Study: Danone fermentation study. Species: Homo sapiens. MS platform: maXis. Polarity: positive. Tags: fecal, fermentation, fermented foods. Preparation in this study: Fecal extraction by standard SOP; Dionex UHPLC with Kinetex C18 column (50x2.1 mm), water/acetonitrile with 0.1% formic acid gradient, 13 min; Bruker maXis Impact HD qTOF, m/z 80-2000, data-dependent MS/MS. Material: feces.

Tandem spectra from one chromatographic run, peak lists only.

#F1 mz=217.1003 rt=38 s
++++ above 60% of base peak: 215.0193,105.0350
+++ 25-60%: 204.0538,201.1175,196.0504,195.0490,178.9962,165.0443,138.0969
++ 5-25%: 209.0644,207.0172,206.0327,205.9932,202.0136,199.0319,197.0110,194.9472,192.9812,189.0089,186.9309,171.0789,169.0264,162.0208,135.0806,129.0231,111.0778,83.0507

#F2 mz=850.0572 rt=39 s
++++ above 60% of base peak: 808.0009
++ 5-25%: 850.0466,808.9981,695.9910,675.9706,608.2552,601.0349,563.9661,411.9401,317.9422,246.9231
+ below 5%: 805.1495,720.0876,655.9659,583.9823,553.4932,490.9314,480.9082,441.9980,431.9457,354.8676,316.9796,310.9726,246.0800,230.9256,185.9518,149.0656,105.0328

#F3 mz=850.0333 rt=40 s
++++ above 60% of base peak: 808.0037
+++ 25-60%: 850.0454
++ 5-25%: 809.9626,808.9955,807.8727,807.4392,695.9936,675.9855,485.1924,484.8995,248.9194,245.9349
+ below 5%: 713.6826,677.0513,633.4425,585.6121,505.4172,476.8914,425.0049,359.9435,318.0088,279.1295,264.9283,250.9153,247.9341,246.9247,227.0021,215.9251

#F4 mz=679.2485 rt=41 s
++++ above 60% of base peak: 365.1359
+++ 25-60%: 337.1042
++ 5-25%: 367.1356,366.1437,338.1161
+ below 5%: 615.4507,599.5400,545.6255,437.3721,368.1165,366.3786,339.9893,337.0394,293.8946

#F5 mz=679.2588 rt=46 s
++++ above 60% of base peak: 365.1340
+++ 25-60%: 337.1034
++ 5-25%: 366.1358,338.1077
+ below 5%: 556.3871,508.9653,464.9211,419.3864,368.1132,367.1451,339.1119,243.0945

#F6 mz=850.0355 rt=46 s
++++ above 60% of base peak: 807.9980
+++ 25-60%: 850.0404,808.9985,675.9692
++ 5-25%: 763.5485,563.9725,543.9645,472.9497,453.3303,359.9460,233.0874,175.9900
+ below 5%: 585.0589,577.8987,532.8622,523.9514,489.3962,429.7803,391.9428,379.9463,362.9244,259.9453,255.0345,238.9516,234.9606,213.9651,163.9579,163.0370

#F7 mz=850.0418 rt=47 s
++++ above 60% of base peak: 807.9995
++ 5-25%: 850.0446,809.0135,807.9356,807.8361,675.9788,543.9600,451.9583,299.9335,248.9158
+ below 5%: 810.0037,808.8406,784.0521,746.1160,745.2633,676.9779,583.9647,563.9814,528.2758,471.9845,424.8613,416.3788,409.9267,386.0836,359.9381,319.9278,182.9715,175.9845

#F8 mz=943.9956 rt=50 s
++++ above 60% of base peak: 943.9944
++ 5-25%: 941.4515,884.1404,801.5473,799.5504,797.6154,796.8039,762.9996,759.4665,746.7912,735.6683,730.3320,716.7721,643.9442,632.0679,628.8022,614.0628,613.5656,587.6091,516.4885,508.9206,476.9410,465.7297,449.9757,396.8038,396.0168,338.1110,330.9431

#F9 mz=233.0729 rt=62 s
++++ above 60% of base peak: 218.0693,197.0107
+++ 25-60%: 227.9128,219.9633,215.1311,210.9312,209.9440,204.9688,203.0685,178.9885,139.0737,139.0370,137.0212,125.0989,116.9976
++ 5-25%: 214.9792

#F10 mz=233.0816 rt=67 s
++++ above 60% of base peak: 209.0657
+++ 25-60%: 218.0793,209.0294,197.0081
++ 5-25%: 229.0443,225.0675,210.1248,194.9897,194.1578,191.0196,179.0023,178.9599,177.0968,109.0988,105.0313

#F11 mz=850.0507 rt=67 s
++++ above 60% of base peak: 808.0028
++ 5-25%: 850.0521,809.0030,807.7890,676.9814,675.9818,543.9606,320.9146,245.9338
+ below 5%: 809.9931,702.0762,698.9208,654.9470,635.9744,618.3517,589.8270,541.8777,501.1071,436.9343,431.9433,366.9192,359.9528,315.0012,258.0435,256.9589,246.9267,232.9207,175.9907

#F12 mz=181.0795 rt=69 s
++++ above 60% of base peak: 181.0818
+++ 25-60%: 159.9695,97.9693
++ 5-25%: 170.0322,168.0325,159.0073,158.0395,157.9775,146.0444,141.9598,137.0982,131.9761,126.0282,121.0405,110.0331,97.1019
+ below 5%: 164.0100

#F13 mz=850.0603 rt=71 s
++++ above 60% of base peak: 808.0007
++ 5-25%: 808.9991,807.9169,695.9144,675.9783,655.9885,633.5338,563.9702,543.9695,471.9696,371.0857,320.9200,245.9345,234.0891,183.9558
+ below 5%: 578.9190,521.9565,473.2446,425.9818,407.0147,369.9669,339.9408,317.9364,310.0237,233.9071,228.9123,203.9565,185.9545

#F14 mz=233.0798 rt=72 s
++++ above 60% of base peak: 233.0789
++ 5-25%: 209.0632,105.0331
+ below 5%: 220.9771,209.0316,208.2122,207.0521,197.0205,196.9950,176.9851,172.9513,163.0771,118.9409,104.0730,97.1008,95.0490

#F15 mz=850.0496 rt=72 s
++++ above 60% of base peak: 807.9973
+++ 25-60%: 850.0489,809.0148
++ 5-25%: 693.9995,692.5726,675.9677,634.9426,608.5626,563.9698,452.9340,359.9450,323.1145,258.9510,212.9154,177.9859,175.9878
+ below 5%: 661.4131,627.7898,543.9640,465.9161,431.9510,395.4206,320.8413,266.9343,249.8463,248.9174,247.9065,230.9281

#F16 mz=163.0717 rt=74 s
++++ above 60% of base peak: 163.0750
++ 5-25%: 152.0422,141.0245,137.0580,131.0386,121.0626,116.9666,106.9433,105.0325
+ below 5%: 139.9747

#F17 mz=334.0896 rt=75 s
++++ above 60% of base peak: 149.0596
++ 5-25%: 150.0623,105.0336
+ below 5%: 150.0373,106.0382

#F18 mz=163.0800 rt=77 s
++++ above 60% of base peak: 105.0336
+++ 25-60%: 156.9535,131.0540,126.0339
++ 5-25%: 109.1046,95.0487

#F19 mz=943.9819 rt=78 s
++++ above 60% of base peak: 943.9910
++ 5-25%: 942.4735,940.9754,875.4191,787.0645,740.9603,740.4252,733.5918,709.7921,646.9754,617.6730,599.3993,589.2692,567.0614,554.0663,498.4959,485.8180,470.1819,432.9956,350.4182,337.0980,327.2278,213.1174,204.0903
+ below 5%: 773.6493,719.0797,703.2917,657.3495

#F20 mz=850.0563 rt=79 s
++++ above 60% of base peak: 807.9998
+++ 25-60%: 850.0515
++ 5-25%: 809.9834,809.0093,805.5402,719.3095,710.8600,676.9794,675.9777,563.9521,460.9871,337.1068,299.9101,245.9402,227.9232,175.9908
+ below 5%: 693.9768,568.9134,550.9844,536.4385,429.9559,416.9317,359.9399,333.9138,328.9921,236.9474,212.9143,183.1018

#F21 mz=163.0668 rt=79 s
++++ above 60% of base peak: 105.0332
++ 5-25%: 149.0277,139.9836,139.0564,135.0417,130.0262,110.9764,106.0368,98.0284

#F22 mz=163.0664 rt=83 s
++++ above 60% of base peak: 105.0330
++ 5-25%: 149.0650,140.0545,138.9493,129.0959,116.9704,97.9715,94.9404,87.0394

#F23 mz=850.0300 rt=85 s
++++ above 60% of base peak: 807.9984
++ 5-25%: 810.0165,809.0037,807.8889,807.7017,675.9877,560.7114,543.9568,245.9362
+ below 5%: 807.1146,789.9948,677.9752,654.7090,563.9738,512.2213,510.0714,477.5573,474.9765,451.9504,441.4417,429.9704,417.0150,369.9724,362.8706,337.1027,276.9669,185.9504,85.1035

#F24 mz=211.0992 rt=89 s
++++ above 60% of base peak: 149.0603
+++ 25-60%: 105.0318
++ 5-25%: 206.9431,196.1279,193.0955,187.9787,182.9882,176.9795,170.9737,166.0958,152.0378,150.0611,141.9630,138.0031,106.0741,103.0772,95.0479,85.1002,84.9581
+ below 5%: 197.9741,161.0953

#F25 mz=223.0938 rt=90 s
++++ above 60% of base peak: 223.0964
++ 5-25%: 205.0119,200.0992,198.9560,197.0142,196.0202,188.1216,157.9792,141.9603,137.0545,129.9950,105.0327
+ below 5%: 216.0258,215.0172,184.9613,163.0305,160.9902,159.9703,151.0766,124.0525,120.0798

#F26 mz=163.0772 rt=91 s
++++ above 60% of base peak: 163.0764
+++ 25-60%: 105.0337
++ 5-25%: 151.0666,144.0412,139.9818,139.0540,130.0476,119.9740
+ below 5%: 157.9695

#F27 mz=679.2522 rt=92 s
++++ above 60% of base peak: 365.1350,337.1045
+++ 25-60%: 366.1403
++ 5-25%: 338.1117
+ below 5%: 655.0624,606.3809,586.0281,467.0657,367.1594,216.0630

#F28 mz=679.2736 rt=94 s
++++ above 60% of base peak: 365.1337
+++ 25-60%: 366.1368,337.1031
++ 5-25%: 367.1395,339.1128,338.1057
+ below 5%: 550.7065,392.0981,371.0062,369.1586,278.0430,164.8921,75.9122

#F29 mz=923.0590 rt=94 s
++++ above 60% of base peak: 789.9879,677.9753
+++ 25-60%: 565.9621,321.9286,247.9331
++ 5-25%: 808.0082,790.9933,678.9842,657.9733,566.9570,545.9542,543.9648,454.9277,453.9468,433.9408,431.9497,341.9359,339.9384,320.9124,319.9333,299.9260,259.9341,250.9119,248.9172,246.9215,245.9354,229.9216,185.9475

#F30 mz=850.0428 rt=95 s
++++ above 60% of base peak: 808.0046
+++ 25-60%: 850.0528
++ 5-25%: 810.0031,809.0076,807.9172,696.0090,675.9775,588.9790,559.4910,543.9781,465.0485,411.9523,328.9731,250.9056,248.9132,227.9120
+ below 5%: 772.4651,687.7930,634.0208,585.0266,578.8383,523.9448,383.9457,376.8198,348.9775,321.0671,234.9547,216.0020

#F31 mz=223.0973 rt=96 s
++++ above 60% of base peak: 190.9624,172.9485
+++ 25-60%: 199.9890,198.9609,195.9652,180.9997,178.9984,164.9855,136.9368,125.0574,106.0358,105.0320

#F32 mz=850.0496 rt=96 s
++++ above 60% of base peak: 807.9975
+++ 25-60%: 850.0413
++ 5-25%: 809.0175,675.9838,655.9526,655.8575,599.9929,564.9674,471.9706,326.1062,319.9316,299.9274
+ below 5%: 638.2704,584.9753,560.0197,491.0423,463.0009,452.9362,451.9504,388.9933,339.0135,320.9184,268.8310,258.9593,255.0171,245.9528,227.0027,175.9855

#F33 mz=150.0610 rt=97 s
++++ above 60% of base peak: 105.0338
+++ 25-60%: 150.0617
++ 5-25%: 132.0068,131.0879,122.0184,118.0471,106.0393,105.0099,87.0457

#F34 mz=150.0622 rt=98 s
++++ above 60% of base peak: 150.0629,105.0343
++ 5-25%: 141.0552,139.9828,132.8940,132.0023,131.0447,130.8435,129.0407,123.0438,95.0510,77.0396

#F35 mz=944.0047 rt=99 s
++++ above 60% of base peak: 940.9903,862.5083,790.0005,591.8664,493.9500,432.2960,379.9415
+++ 25-60%: 941.4862,923.0212,777.7810,748.9668,744.6815,743.9929,736.2493,725.4766,700.9739,676.9372,666.0200,634.4859,580.7756,570.0214,559.4836,550.8159,514.8974,493.3061,471.9425,321.0636,299.1553

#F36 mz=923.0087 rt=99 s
++++ above 60% of base peak: 923.0144
+++ 25-60%: 789.9910,677.9753
++ 5-25%: 790.9899,657.9783,565.9622,545.9575,453.9470,433.9423,341.9337,321.9308,319.9331,250.9126,247.9332,229.9201
+ below 5%: 808.0005,678.9814,675.9766,566.9635,563.9646,543.9642,454.9358,451.9581,431.9483,299.9317,256.9641,248.9147,245.9374

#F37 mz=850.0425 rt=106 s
++++ above 60% of base peak: 808.0049
+++ 25-60%: 809.0010
++ 5-25%: 850.0446,675.9778,503.9530,296.0864,268.9239,266.9232,246.9274,175.9886
+ below 5%: 809.3820,742.5196,693.9493,675.9085,674.0087,618.4609,563.9636,454.9934,430.0671,413.9350,404.8500,359.9145,338.1022,319.9269,299.9317,281.0240,227.0674,159.9396

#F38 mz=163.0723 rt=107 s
++++ above 60% of base peak: 163.0763
+++ 25-60%: 105.0330
++ 5-25%: 139.9812,104.8618
+ below 5%: 161.0263,152.0361,148.0412,140.9805,131.0152,127.0693,126.0251,118.9297

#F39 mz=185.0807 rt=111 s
++++ above 60% of base peak: 185.0783
+++ 25-60%: 154.0632,153.0556,125.0589
++ 5-25%: 183.0929,181.1255,179.9852,176.0209,170.0500,163.1167,161.9732,160.9853,156.9810,151.0387,147.0305,144.9665,142.0475,140.9992,140.9790,138.0322,137.9690,132.9754,129.9732,119.9760,117.9779,116.9694,93.0749
+ below 5%: 85.0622

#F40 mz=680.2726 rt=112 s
++++ above 60% of base peak: 365.1366
+++ 25-60%: 337.1033
++ 5-25%: 366.1417,338.1032
+ below 5%: 526.5357,367.1240

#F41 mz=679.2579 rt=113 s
++++ above 60% of base peak: 365.1348
+++ 25-60%: 337.1043
++ 5-25%: 366.1389,338.1107
+ below 5%: 306.9847

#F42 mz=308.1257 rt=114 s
++++ above 60% of base peak: 308.1286
+++ 25-60%: 215.0724
++ 5-25%: 306.1728,298.1653,293.9730,292.1609,290.1189,285.0253,273.1483,238.0603,232.9193,225.0905,225.0589,223.0914,222.1083,216.0720,198.9723,197.0548,185.1016,181.9624,180.0856,177.1686,163.0545,155.9860,140.0781,127.0354,119.0850,89.0610

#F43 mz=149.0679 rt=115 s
++++ above 60% of base peak: 105.0327
++ 5-25%: 106.0336
+ below 5%: 90.9012,84.9596

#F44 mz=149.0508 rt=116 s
++++ above 60% of base peak: 105.0325
++ 5-25%: 134.0395,127.0372,126.9692,113.0595,106.0399,105.9144,102.9775,95.0496,77.0373

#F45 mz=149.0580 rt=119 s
++++ above 60% of base peak: 149.0595
++ 5-25%: 105.0328
+ below 5%: 121.9651,106.0321,105.0027,77.0427

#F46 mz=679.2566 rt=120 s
++++ above 60% of base peak: 365.1365
+++ 25-60%: 337.1037
++ 5-25%: 366.1419,338.1063

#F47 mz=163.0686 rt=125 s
++++ above 60% of base peak: 105.0347
+++ 25-60%: 139.9809,95.0481
++ 5-25%: 153.0942,139.0477,135.0445,133.0708

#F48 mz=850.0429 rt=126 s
++++ above 60% of base peak: 807.9993
++ 5-25%: 850.0471,809.0028,807.9116,675.9865,563.9621,561.7222,561.2260,545.0221,543.9680,539.0645,455.1297,453.9603,452.9856,386.1352,337.1056,245.9313,183.0293,175.9862,167.9370,159.9843,149.0649,133.1759
+ below 5%: 570.1848,471.9459,337.9388,234.9662,142.9518

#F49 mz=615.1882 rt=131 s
++++ above 60% of base peak: 337.1045
+++ 25-60%: 338.1081
++ 5-25%: 339.1136,301.0753
+ below 5%: 454.1049,149.0626

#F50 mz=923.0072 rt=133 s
++++ above 60% of base peak: 923.0140
+++ 25-60%: 789.9889,677.9778
++ 5-25%: 678.9770,565.9615,453.9482,433.9425,321.9289,319.9333,250.9112,247.9320,246.9192,245.9343,229.9220
+ below 5%: 790.9990,675.9914,657.9657,566.9564,545.9513,454.9310,451.9529,431.9475,342.9184,341.9366,339.9400,299.9281,232.9229,227.9252

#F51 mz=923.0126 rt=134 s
++++ above 60% of base peak: 923.0150
+++ 25-60%: 789.9908,677.9741,565.9629
++ 5-25%: 790.9924,678.9755,566.9532,545.9579,453.9490,433.9454,431.9470,341.9355,321.9304,250.9148,247.9331,245.9333,229.9230
+ below 5%: 808.0125,675.9850,657.9727,655.9714,543.9557,454.9360,451.9506,339.9392,319.9315,299.9247,248.9147
